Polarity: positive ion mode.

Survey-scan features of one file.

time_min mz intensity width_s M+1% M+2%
1.94 557.800 7.5e3 2 55 -
1.95 382.219 1.8e4 2 59 -
1.95 483.279 4.5e3 2 - -
1.96 255.942 7.9e3 3 - -
1.96 279.092 7.9e3 3 - -
1.96 594.802 6.6e3 2 - -
1.96 240.102 1.3e4 2 18 -
1.96 273.951 8.2e3 3 - -
1.97 346.966 2.1e4 2 23 -
1.97 462.279 7.9e3 2 82 -
1.97 351.694 6.7e3 1 - -
1.97 733.869 6.2e3 2 - -
1.97 277.775 5.5e3 2 - -
1.97 574.128 1.7e4 2 22 -
1.97 347.218 1.4e4 2 - -
1.97 263.596 9.5e3 2 - -
1.97 306.542 8.6e3 2 - -
1.98 305.085 1.9e4 2 13 -
1.98 314.175 1.2e4 2 34 -
1.98 335.194 5.2e3 2 - -
1.98 404.215 1.6e4 2 21 -
1.98 590.122 1.1e4 2 - -
1.98 257.975 5.6e3 5 - -
1.98 465.705 5.6e3 2 - -
1.98 134.117 5.0e3 71 - -
1.98 408.222 4.8e3 2 - -
1.99 387.227 1.4e4 2 42 -
1.99 479.728 6.5e3 2 47 -
1.99 370.205 2.1e4 2 59 -
1.99 321.703 6.5e3 2 - -
1.99 218.151 5.7e3 5 - -
1.99 258.817 5.7e3 2 - -
2.00 221.090 1.3e4 2 - -
2.00 294.183 5.0e3 2 - -
2.00 674.793 4.6e3 2 59 -
2.00 554.806 4.4e3 2 - -
2.00 516.267 4.3e3 1 - -
2.01 472.762 1.5e4 2 46 -
2.01 497.771 1.3e4 2 74 -
2.01 565.781 1.1e4 2 53 -
